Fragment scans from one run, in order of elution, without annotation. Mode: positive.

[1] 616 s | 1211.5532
strong (>30%): 311.259 434.267 465.261 606.279 1211.549
medium (5-30%): 142.026 312.262 391.225 435.270 447.251 466.264 607.284
weak (<5%): 448.255 608.285

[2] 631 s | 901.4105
strong (>30%): 901.406
medium (5-30%): 412.104 440.099 485.121 503.132 624.281 899.407
weak (<5%): 112.075 398.089 413.106 504.133 596.285 625.285 711.311

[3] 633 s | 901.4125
strong (>30%): 901.407
medium (5-30%): 412.104 413.106 440.099 485.120 503.132 624.282 899.412
weak (<5%): 70.065 112.075 183.022 199.017 225.031 285.041 370.096 394.091 398.089 410.112 441.101 481.125 486.125 504.132 596.287 625.283 711.311

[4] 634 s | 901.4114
strong (>30%): 901.406
medium (5-30%): 412.104 440.100 485.120 503.132 624.281 899.410
weak (<5%): 112.075 183.021 199.015 226.031 278.057 285.039 370.093 398.087 410.109 413.106 441.101 457.126 481.123 486.124 504.136 596.285 625.285 711.311

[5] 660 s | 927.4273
strong (>30%): 927.421
medium (5-30%): 412.103 440.100 485.120 503.131 650.298 925.429
weak (<5%): 112.076 199.017 200.024 370.094 398.088 413.107 441.103 486.120 504.133 622.302 651.300 737.331

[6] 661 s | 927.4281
strong (>30%): 927.422
medium (5-30%): 412.104 440.099 485.120 503.132 650.297 925.428
weak (<5%): 70.065 112.076 183.020 199.017 242.034 278.057 370.097 398.088 410.109 413.107 441.103 486.123 499.136 504.133 622.302 651.297 709.333 737.331 909.416

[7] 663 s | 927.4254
strong (>30%): 927.423
medium (5-30%): 412.104 440.099 485.122 503.131 650.297 925.426
weak (<5%): 70.064 112.076 182.014 183.022 199.017 241.029 252.044 267.030 268.038 294.052 335.080 370.092 394.095 398.089 410.108 413.107 438.101 441.100 457.126 486.124 499.137 504.133 527.130 622.301 651.300 709.334 737.328 909.406

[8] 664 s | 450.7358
strong (>30%): 280.264 450.734
medium (5-30%): 86.060 281.267
weak (<5%): 114.055 131.082 448.742

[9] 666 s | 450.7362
strong (>30%): 280.264 450.734
medium (5-30%): 86.060
weak (<5%): 281.266

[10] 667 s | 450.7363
strong (>30%): 280.264
medium (5-30%): 450.734
weak (<5%): 86.060 113.071 281.266

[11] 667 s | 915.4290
strong (>30%): 915.423
medium (5-30%): 412.105 440.099 485.120 503.131 638.297 913.426
weak (<5%): 112.076 183.020 252.043 370.094 398.090 410.109 413.107 441.099 486.121 499.138 504.136 610.300 639.303 725.328 897.408

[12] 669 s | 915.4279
strong (>30%): 915.423
medium (5-30%): 412.105 413.109 440.100 485.121 503.131 638.298 913.427
weak (<5%): 70.065 112.076 183.021 200.024 225.032 241.027 278.059 285.043 335.081 370.095 398.090 410.111 441.103 473.119 486.125 504.135 527.131 610.304 639.303 697.331 725.327 726.331 897.409

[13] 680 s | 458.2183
strong (>30%): 285.243
medium (5-30%): 86.060 98.984 131.082 155.011 173.021 191.102 286.246 421.237
weak (<5%): 81.070 83.085 95.085 109.102 114.055 353.281

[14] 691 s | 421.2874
strong (>30%): 421.285
medium (5-30%): 70.065 86.060 112.075 114.056 131.082 184.112 235.123 367.295

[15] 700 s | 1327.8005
strong (>30%): 278.135 427.316 450.220 876.527 1327.795
medium (5-30%): 260.126 311.258 367.297 385.306 428.321 432.210 451.223 599.401 686.432 846.516 877.530
weak (<5%): 145.098 191.103 279.137 312.262 368.299 386.308 397.308 469.329 600.402 687.439 858.513 878.532

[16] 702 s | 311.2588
strong (>30%): 311.258
medium (5-30%): 69.070 81.070 83.086 93.070 95.086 97.102 107.085 129.102 135.117

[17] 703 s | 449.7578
strong (>30%): 311.258
medium (5-30%): 97.101 312.263
weak (<5%): 69.070 81.070 83.085 93.070 95.086 107.085 109.101 111.117 121.101 135.117 237.221 280.264 434.266 449.752

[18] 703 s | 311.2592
strong (>30%): 311.258
medium (5-30%): 69.070 79.054 81.071 83.085 84.081 93.070 95.086 121.101 129.103

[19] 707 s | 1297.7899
strong (>30%): 278.135 397.307 450.220 846.517 1297.785
medium (5-30%): 260.125 311.259 337.285 355.296 356.299 398.309 432.210 451.223 452.276 569.391 656.424 847.521
weak (<5%): 145.098 191.104 232.130 279.138 338.287 439.317 452.227 527.381 570.396 657.427 828.509 848.520

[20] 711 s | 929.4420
strong (>30%): 929.437
medium (5-30%): 311.257 412.104 440.100 452.277 485.121 503.130 652.312 927.442
weak (<5%): 112.075 225.029 398.088 413.106 441.101 486.122 504.132 624.320 653.317 739.346

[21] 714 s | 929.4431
strong (>30%): 929.438
medium (5-30%): 311.258 398.089 412.104 440.100 452.277 485.122 503.132 652.315 927.444
weak (<5%): 70.065 112.077 370.094 410.111 413.109 441.103 624.320 653.316 739.347

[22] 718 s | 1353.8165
strong (>30%): 450.220 453.332 1353.810
medium (5-30%): 260.124 278.134 393.311 411.322 432.210 451.222 452.279 454.337 625.418 626.420 712.449 902.543 903.545
weak (<5%): 128.071 279.138 311.258 412.324 434.268 452.226 495.345 713.452 884.531 904.550

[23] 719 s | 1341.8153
strong (>30%): 450.220 453.333 902.542 1341.811
medium (5-30%): 260.125 278.136 393.313 411.322 432.207 440.277 451.223 452.277 454.337 625.417 626.420 712.446 903.545
weak (<5%): 128.070 131.081 191.102 279.138 299.258 434.223 452.226 495.344 713.454 884.532 904.549 1338.818

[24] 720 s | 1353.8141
strong (>30%): 450.219 453.332 1353.808
medium (5-30%): 260.124 278.135 393.312 411.322 432.209 451.222 452.277 454.336 625.416 626.420 712.448 902.541 903.545
weak (<5%): 279.137 311.257 412.325 434.266 452.226 495.345 713.453 884.533 904.549

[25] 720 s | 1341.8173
strong (>30%): 278.134 450.219 453.333 1341.810
medium (5-30%): 260.124 393.312 411.322 432.209 440.278 441.333 451.222 452.276 454.336 625.416 712.449 902.542 903.545
weak (<5%): 128.072 191.104 279.136 299.258 311.258 394.316 434.223 452.222 495.342 613.416 626.418 713.451 884.529 890.542 891.545 904.552 1338.816

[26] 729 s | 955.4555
strong (>30%): 955.454
medium (5-30%): 398.090 412.104 440.100 485.121 503.131 678.328 953.458
weak (<5%): 70.065 112.075 199.016 200.024 225.031 241.026 269.046 335.082 370.093 399.091 410.108 413.108 426.084 441.104 455.108 473.120 486.123 499.137 504.135 527.133 650.333 651.336 679.331 765.359 766.362 937.438 938.447

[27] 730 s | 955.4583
strong (>30%): 955.453
medium (5-30%): 412.104 440.099 485.120 503.132 678.329 953.457
weak (<5%): 112.075 199.017 225.030 226.035 241.026 243.043 252.043 335.079 370.095 396.077 398.089 410.109 413.108 426.085 441.102 455.112 481.126 486.125 499.136 501.137 504.134 527.132 650.334 651.336 679.331 737.364 765.359 766.359 937.447

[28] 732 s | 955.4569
strong (>30%): 955.454
medium (5-30%): 412.104 440.099 485.121 503.131 678.330 953.457
weak (<5%): 112.076 183.022 199.016 224.023 225.029 242.036 278.058 311.055 335.081 370.094 371.079 398.089 399.094 410.110 413.107 426.084 441.102 455.109 481.127 486.123 499.138 504.135 527.131 650.333 679.330 737.367 765.360 766.363 937.447

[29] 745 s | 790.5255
strong (>30%): 325.273 466.292
medium (5-30%): 155.010 326.278 467.295
weak (<5%): 294.279

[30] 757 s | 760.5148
strong (>30%): 307.227
medium (5-30%): 165.127 308.231 454.292
weak (<5%): 251.164 289.215 313.274 455.295

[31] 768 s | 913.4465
strong (>30%): 913.442
medium (5-30%): 339.290 485.120 503.130 608.323 636.316 637.318 911.441
weak (<5%): 70.064 112.076 199.015 340.291 480.304 504.134 609.323 695.351 723.349

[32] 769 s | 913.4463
strong (>30%): 913.441
medium (5-30%): 485.120 503.131 608.323 636.316 637.323 911.446
weak (<5%): 112.076 183.021 339.290 504.132 609.325 695.354 723.348 724.350

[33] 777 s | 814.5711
strong (>30%): 339.290 480.308
medium (5-30%): 308.295 335.269 340.293 462.299 481.312
weak (<5%): 129.102 155.010 216.064 265.253 482.314

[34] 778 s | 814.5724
strong (>30%): 339.290 480.308
medium (5-30%): 308.295 335.270 340.294 481.311
weak (<5%): 129.103 155.010 216.064 265.254 462.298 482.314

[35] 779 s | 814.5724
strong (>30%): 339.289 480.307
medium (5-30%): 308.294 335.270 340.292 462.297 481.311
weak (<5%): 129.102 155.010 216.063 265.253 317.259 482.312

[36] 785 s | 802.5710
strong (>30%): 327.289 468.307
medium (5-30%): 328.293 335.269 469.311
weak (<5%): 129.102 155.010 216.062 296.294 450.298 470.317

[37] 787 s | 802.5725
strong (>30%): 327.290 468.308
medium (5-30%): 296.296 328.294 335.270 450.297 469.311
weak (<5%): 129.102 155.011 216.065 317.258 329.296 470.315

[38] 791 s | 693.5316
strong (>30%): 357.251 359.267
medium (5-30%): 358.255 360.270

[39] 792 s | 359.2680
strong (>30%): 359.266
medium (5-30%): 357.251

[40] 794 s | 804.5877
strong (>30%): 327.290 468.308
medium (5-30%): 296.296 328.293 450.298 469.312
weak (<5%): 129.102 155.010 216.063 335.270 470.313

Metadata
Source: Vibrio coralliilyticus
MS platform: impact II
Extract: dried (lyophilized) material
Material: bacterial culture from coral isolate
Tags: microbeMAAST, Burkholderia, Virbrio
